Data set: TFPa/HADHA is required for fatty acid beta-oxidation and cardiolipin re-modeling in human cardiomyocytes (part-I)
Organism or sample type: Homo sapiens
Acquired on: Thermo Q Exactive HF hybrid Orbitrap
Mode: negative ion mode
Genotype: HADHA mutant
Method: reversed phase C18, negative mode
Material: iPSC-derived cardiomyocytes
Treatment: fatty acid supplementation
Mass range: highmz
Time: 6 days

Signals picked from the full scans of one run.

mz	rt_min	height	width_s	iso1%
1582.125	4.38	2.8e4	2	91
1389.748	4.38	2.0e4	3	91
1329.716	4.38	1.9e4	3	-
1644.110	4.39	3.4e4	2	-
1829.058	4.39	2.6e4	5	89
1620.026	4.39	2.3e4	1	-
1479.981	4.39	2.3e4	8	-
1597.048	4.39	6.0e4	2	81
1600.103	4.39	4.1e4	2	78
1632.150	4.39	3.5e4	1	63
1816.074	4.39	3.0e4	2	105
1709.100	4.39	2.9e4	2	-
1279.997	4.39	1.7e4	6	-
1876.088	4.40	8.8e4	2	97
1810.054	4.40	3.3e4	4	93
1879.088	4.40	2.6e4	2	-
1733.104	4.40	2.6e4	3	-
1854.072	4.40	2.2e4	2	-
1710.103	4.40	1.0e5	4	-
1862.075	4.40	3.1e4	2	77
1505.991	4.40	1.8e4	2	104
1669.048	4.41	7.3e4	4	-
1218.745	4.41	2.4e4	2	-
1663.106	4.42	1.3e5	3	-
1711.106	4.42	1.2e5	3	-
1753.123	4.42	1.2e5	4	28
1761.111	4.42	4.7e4	3	143
1758.110	4.42	3.6e4	3	-
1652.087	4.42	2.9e4	2	-
1736.122	4.42	1.2e5	3	118
1532.002	4.42	8.2e4	4	86
1870.072	4.42	7.5e4	4	88
1771.649	4.42	6.3e4	3	107
1751.734	4.42	5.4e4	2	87
1792.830	4.42	4.6e4	2	-
1866.916	4.42	3.4e4	1	-
1536.030	4.42	2.2e4	2	-
1561.038	4.43	1.2e5	4	-
1772.480	4.43	1.0e5	2	291
1794.860	4.43	3.1e4	2	-
1732.107	4.43	2.0e4	3	-
1771.731	4.43	1.4e5	2	90
1727.111	4.43	7.9e4	3	-
1772.564	4.43	7.6e4	3	128
1759.117	4.43	4.0e4	3	163
1742.120	4.43	3.9e4	2	-
1740.078	4.43	3.9e4	3	114
1757.088	4.43	2.2e4	4	-
1445.015	4.44	1.4e5	3	60
1534.012	4.44	8.6e4	3	55
1768.073	4.44	8.1e4	2	109
1820.101	4.45	9.8e4	2	99
1786.120	4.45	7.1e4	1	77
1824.134	4.45	7.0e4	2	108
1878.092	4.45	6.1e4	1	-
1733.087	4.45	4.3e4	3	70
1709.088	4.45	2.8e4	1	-
1631.034	4.46	4.6e4	6	-
1763.154	4.46	2.7e4	2	-
1719.060	4.47	1.2e5	5	91
1251.761	4.47	6.1e4	2	67
1533.021	4.47	5.5e4	4	-
1742.047	4.47	3.3e4	2	116
1483.009	4.47	1.8e4	6	98
1548.069	4.48	1.4e5	3	95
1695.059	4.48	1.0e5	4	-
1277.810	4.48	6.7e4	3	66
1466.085	4.48	6.2e4	2	90
1516.058	4.48	4.3e4	6	108
1595.021	4.48	2.1e4	2	-
1639.085	4.48	1.4e5	4	-
1540.058	4.48	1.1e5	3	87
1572.048	4.48	1.1e5	3	69
1419.990	4.48	9.5e4	3	82
1546.059	4.48	5.9e4	3	86
1444.995	4.48	5.0e4	1	-
1257.784	4.48	4.6e4	3	65
1682.078	4.48	4.6e4	2	106
1645.036	4.48	4.6e4	3	-
1272.863	4.48	3.9e4	2	36
1447.009	4.48	3.8e4	4	75
1485.017	4.48	3.8e4	3	61
1393.972	4.48	3.3e4	3	86
1580.104	4.48	3.2e4	4	-
1394.059	4.48	3.1e4	3	104
1271.858	4.48	3.0e4	3	-
1311.777	4.48	2.8e4	3	73
1246.835	4.48	2.1e4	3	97
1451.036	4.48	1.7e4	2	-
1557.025	4.49	9.9e4	4	-
1495.819	4.49	7.6e4	2	-
1496.268	4.49	6.9e4	3	67
1360.919	4.49	6.1e4	3	112
1477.046	4.49	3.7e4	4	92
1703.102	4.49	2.9e4	5	-
1301.025	4.49	2.5e4	3	-
1632.051	4.49	1.0e5	4	95
1225.783	4.49	4.9e4	3	79
1531.008	4.49	4.3e4	3	-
1603.006	4.49	3.9e4	3	-
1738.043	4.49	2.2e4	3	-
1602.056	4.49	2.0e4	3	-
1545.076	4.50	2.4e4	3	-
1424.013	4.50	1.9e4	2	-
1579.010	4.50	1.8e4	2	121
1515.048	4.50	2.0e4	1	-
1716.036	4.50	1.8e4	6	-
1302.030	4.50	1.7e4	2	-
1651.093	4.50	1.3e5	4	34
1670.049	4.50	1.2e5	4	113
1621.042	4.50	8.9e4	4	-
1629.027	4.50	8.3e4	3	90
1664.103	4.50	7.9e4	7	-
1539.059	4.50	3.7e4	3	-
1604.008	4.50	3.1e4	2	-
1714.027	4.50	2.8e4	3	-
1571.030	4.50	2.2e4	5	-
1679.969	4.50	1.8e4	2	-
1319.875	4.50	1.7e4	3	-
1556.092	4.51	6.4e4	4	-
1251.793	4.51	3.6e4	2	-
1479.979	4.51	2.8e4	6	-
1579.000	4.51	2.5e4	4	-
1863.228	4.51	2.2e4	3	-
1728.117	4.51	2.1e4	7	-
1705.014	4.51	1.9e4	1	81
1672.066	4.52	1.1e5	5	-
1620.041	4.52	6.3e4	4	-
1605.015	4.52	2.2e4	2	-
1594.103	4.52	1.4e5	7	54
1644.124	4.52	1.3e5	5	57
1746.086	4.52	9.8e4	5	-
1677.108	4.52	9.6e4	3	34
1718.051	4.52	7.5e4	4	-
1522.055	4.52	7.5e4	3	103
1771.201	4.52	6.7e4	2	96
1860.213	4.52	5.6e4	2	119
1692.030	4.52	3.6e4	3	117
1883.197	4.52	2.9e4	2	58
1740.047	4.52	2.9e4	3	-
1767.063	4.52	2.7e4	5	-
1834.199	4.52	2.6e4	3	84
1717.039	4.52	2.4e4	7	-
1252.798	4.52	2.3e4	2	-
1712.030	4.52	2.0e4	1	85
1734.017	4.52	1.8e4	2	125
1909.217	4.52	1.8e4	2	92
1570.021	4.53	1.7e4	2	-
1882.196	4.53	2.2e4	2	-
1646.049	4.53	1.2e5	6	-
1709.124	4.53	2.3e4	5	98
1810.198	4.53	1.9e4	3	134
1760.122	4.53	1.7e4	3	90
1543.074	4.54	8.2e4	7	-
1627.094	4.54	5.0e4	6	38
1733.102	4.54	2.4e4	4	73
1685.111	4.54	2.3e4	5	-
1694.134	4.54	1.7e4	2	-
1531.098	4.54	2.0e4	3	-
1690.015	4.55	2.7e4	5	-
1653.111	4.55	1.7e4	5	-
1705.092	4.55	1.6e4	4	-
1633.098	4.55	2.4e4	1	-
1640.092	4.55	7.4e4	7	-
1620.115	4.55	5.9e4	3	-
1668.032	4.55	3.9e4	4	-
1565.059	4.55	3.1e4	7	-
1679.115	4.55	2.5e4	3	-
1684.109	4.55	2.5e4	5	-
1632.115	4.55	2.4e4	2	-
1655.099	4.55	2.2e4	3	107
1681.100	4.55	2.1e4	4	-
1657.071	4.55	2.1e4	2	-
1251.757	4.55	2.0e4	3	-
1670.144	4.55	1.9e4	2	39
1686.113	4.55	1.8e4	4	-
1603.092	4.55	1.8e4	4	-
1706.085	4.55	1.7e4	4	121
1604.099	4.56	2.0e4	4	-
1596.028	4.57	6.6e4	3	104
1544.078	4.57	5.7e4	7	67
1601.074	4.57	5.0e4	7	-
1518.055	4.57	4.6e4	2	82
1525.030	4.57	3.4e4	2	63
1579.101	4.57	3.1e4	3	-
1691.016	4.57	1.8e4	4	-
1581.101	4.57	1.8e4	3	-
1633.070	4.57	2.6e4	2	-
1552.049	4.57	2.2e4	3	-
1546.011	4.57	2.2e4	2	108
1628.064	4.57	1.9e4	1	-
1655.061	4.57	1.9e4	1	-
1619.017	4.57	1.8e4	1	-
1227.759	4.58	6.1e4	3	-
1621.026	4.58	4.1e4	2	-
1602.077	4.58	2.8e4	3	-
1557.107	4.58	2.2e4	2	-
1288.786	4.58	2.0e4	2	40
1644.021	4.58	1.8e4	2	133
1229.765	4.58	1.7e4	3	42
1278.816	4.58	2.3e4	3	44
1228.762	4.59	4.1e4	3	-
1277.812	4.59	3.3e4	3	-
1287.783	4.59	2.7e4	3	-
1511.080	4.59	1.4e5	2	84
1562.090	4.59	9.9e4	3	58
1439.061	4.59	9.7e4	2	-
1543.148	4.59	9.6e4	3	91
1537.090	4.59	7.4e4	2	75
1529.134	4.59	7.1e4	2	73
1588.120	4.59	5.5e4	2	86
1559.100	4.59	4.4e4	2	90
1485.066	4.59	2.7e4	1	-
1558.109	4.59	2.5e4	2	-
1501.115	4.59	2.3e4	2	105
1612.126	4.59	1.8e4	1	-
1541.122	4.60	1.2e5	3	39
1488.132	4.60	2.8e4	2	-
1552.120	4.60	2.0e4	3	-
1462.102	4.60	1.7e4	2	-
1463.081	4.60	8.1e4	3	-
1574.133	4.60	4.7e4	3	87
1333.054	4.61	5.3e4	4	-
1600.135	4.61	5.2e4	5	87
1614.139	4.61	4.9e4	4	-
1608.122	4.61	3.8e4	5	-
1852.901	4.61	3.5e4	3	70
1624.200	4.61	3.1e4	3	-
1859.410	4.61	3.0e4	4	117
1840.398	4.61	3.0e4	3	90
1628.158	4.61	2.6e4	2	-
1892.412	4.61	2.5e4	4	-
1869.403	4.61	2.2e4	4	88
1486.609	4.61	1.9e4	2	-
1446.613	4.61	1.1e5	4	-
1471.618	4.61	1.1e5	4	160
1319.038	4.61	1.0e5	5	-
1825.398	4.61	7.2e4	4	-
1404.128	4.61	7.0e4	5	99
1812.400	4.61	6.2e4	5	-
1522.110	4.61	5.0e4	3	86
1486.129	4.61	4.9e4	5	-
1838.901	4.61	4.4e4	5	80
1819.407	4.61	4.1e4	4	79
1321.044	4.61	4.0e4	4	34
1509.185	4.61	3.6e4	4	-
1845.905	4.61	3.5e4	4	70
1471.114	4.61	3.5e4	4	-
1550.144	4.61	3.4e4	4	57
1806.402	4.61	3.4e4	4	-
1526.123	4.61	2.8e4	2	83
1884.916	4.61	2.8e4	4	80
1832.399	4.61	2.8e4	4	64
1433.604	4.61	2.8e4	3	190
1820.911	4.61	2.6e4	2	-
1876.906	4.61	2.6e4	5	111
1847.403	4.61	2.4e4	3	111
1874.405	4.61	2.4e4	3	63
1881.908	4.61	2.4e4	5	76
1892.907	4.61	2.2e4	5	96
1623.122	4.61	2.0e4	1	-
1883.413	4.61	2.0e4	4	-
1415.060	4.61	2.0e4	3	-
1774.903	4.61	1.9e4	3	-
1886.407	4.61	1.9e4	1	-
1894.407	4.61	1.8e4	1	-
1610.124	4.61	1.8e4	2	-
1466.629	4.61	1.8e4	3	-
1874.902	4.61	1.7e4	2	-
1458.619	4.61	5.8e4	3	162
1473.619	4.61	5.7e4	4	-
1812.901	4.61	4.5e4	5	47
1852.407	4.61	4.4e4	5	72
1863.899	4.61	2.5e4	5	129
1792.392	4.61	2.2e4	4	-
1798.397	4.61	1.2e5	4	118
1858.420	4.61	4.8e4	4	-
1839.402	4.61	4.2e4	4	-
1867.906	4.61	2.8e4	4	-
1796.901	4.61	2.7e4	3	133
1870.904	4.62	1.9e4	4	-
1825.896	4.62	5.4e4	4	47
1800.401	4.62	4.0e4	4	161
1508.183	4.62	3.9e4	4	-
1609.120	4.62	3.5e4	5	-
1826.399	4.62	3.1e4	4	95
1623.194	4.62	3.1e4	4	-
1846.401	4.62	2.5e4	4	-
1792.890	4.62	2.4e4	2	-
1875.900	4.62	2.1e4	5	-
1536.144	4.62	2.0e4	3	-
1888.924	4.62	2.0e4	2	107
1435.617	4.62	1.9e4	2	-
1510.188	4.62	1.8e4	3	-
1499.625	4.62	1.6e4	2	-
1815.429	4.62	1.2e5	2	210
1320.041	4.62	9.0e4	4	-
1425.607	4.62	7.4e4	3	146
1842.416	4.62	7.3e4	3	150
1849.416	4.62	6.7e4	4	176
1856.920	4.62	5.4e4	3	116
1776.890	4.62	4.8e4	3	155
1463.931	4.62	4.4e4	2	-
1872.415	4.62	4.3e4	3	66
1622.136	4.62	4.2e4	5	-
1334.058	4.62	4.1e4	4	61
1858.916	4.62	4.1e4	4	-
1819.908	4.62	4.0e4	3	-
1880.919	4.62	4.0e4	3	-
1464.652	4.62	3.8e4	2	91
1821.905	4.62	3.7e4	3	160
1457.141	4.62	3.6e4	2	133
1877.406	4.62	3.5e4	4	121
1813.402	4.62	3.5e4	4	-
1406.136	4.62	3.1e4	4	41
1390.113	4.62	3.1e4	3	73
1883.915	4.62	3.0e4	3	127
1855.408	4.62	2.8e4	3	100
1465.370	4.62	2.8e4	2	-
1800.903	4.62	2.7e4	3	233
1806.903	4.62	2.6e4	3	-
1485.607	4.62	2.3e4	2	-
1890.411	4.62	2.2e4	2	121
1885.410	4.62	2.2e4	4	-
1625.207	4.62	1.8e4	2	-
1796.398	4.62	1.8e4	3	-
1713.366	4.62	1.8e4	3	135
1833.895	4.62	1.7e4	5	-
1880.423	4.63	4.4e4	3	81
1452.617	4.63	2.5e4	4	102
1793.393	4.63	2.0e4	3	-
1784.887	4.63	1.8e4	2	301
1834.909	4.63	3.6e4	4	206
1876.403	4.63	2.2e4	5	-
1623.140	4.63	2.1e4	2	-
1871.915	4.64	3.5e4	4	107
1375.909	4.64	2.2e4	3	-
1805.904	4.64	4.9e4	4	-
1889.412	4.64	1.9e4	3	-
1474.613	4.64	1.8e4	5	-
1912.911	4.64	1.7e4	2	-
1878.922	4.65	6.6e4	3	91
1879.423	4.65	6.1e4	3	-
1791.888	4.65	2.1e4	4	-
1791.388	4.65	2.0e4	4	-
1913.413	4.65	1.8e4	2	-
1868.907	4.65	2.4e4	4	101
1867.403	4.65	2.6e4	5	75
1615.142	4.65	5.1e4	5	72
1451.618	4.65	3.5e4	1	-
1848.910	4.65	3.4e4	4	-
1854.400	4.65	2.4e4	4	-
1450.614	4.65	1.9e4	1	-
1913.909	4.65	1.7e4	3	-
1295.820	4.66	9.1e4	4	76
1573.116	4.66	3.0e4	5	-
1863.399	4.66	2.8e4	5	-
1270.809	4.66	2.8e4	3	-
1499.619	4.66	2.1e4	3	56
1832.895	4.66	2.1e4	4	-
1905.906	4.66	1.8e4	5	-
1498.615	4.66	2.2e4	5	266
1438.615	4.66	2.1e4	1	147
1239.758	4.66	1.8e4	2	75
1469.063	4.66	1.7e4	2	-
1658.121	4.66	2.9e4	2	132
1473.116	4.67	1.3e5	5	82
1460.121	4.67	1.3e5	2	94
1672.137	4.67	1.1e5	2	92
1564.116	4.67	8.2e4	3	104
1511.079	4.67	4.4e4	2	88
1525.127	4.67	3.9e4	2	68
1599.134	4.67	3.9e4	5	-
1553.130	4.67	3.6e4	2	104
1297.826	4.67	3.1e4	3	32
1612.118	4.67	2.2e4	1	-
1531.125	4.67	1.8e4	2	-
1497.101	4.67	1.0e5	2	80
1561.092	4.67	7.7e4	2	97
1495.086	4.67	5.8e4	3	54
1777.140	4.67	5.5e4	2	59
1675.119	4.67	5.2e4	1	-
1467.074	4.67	4.9e4	2	-
1585.106	4.67	4.9e4	4	91
1269.805	4.67	4.2e4	4	-
1486.610	4.67	3.6e4	2	127
1362.082	4.67	3.3e4	2	80
1662.107	4.67	3.1e4	2	82
1536.093	4.67	2.8e4	3	-
1487.612	4.67	2.3e4	2	-
1528.125	4.67	1.8e4	1	-
1535.059	4.67	1.7e4	1	98
1776.136	4.68	4.7e4	3	-
1664.120	4.68	3.2e4	2	-
1613.086	4.68	3.2e4	3	-
1535.092	4.68	2.5e4	2	-
1697.083	4.68	2.2e4	1	-
1633.095	4.68	2.1e4	3	109
1691.142	4.68	1.9e4	2	47
1631.074	4.68	1.8e4	2	-
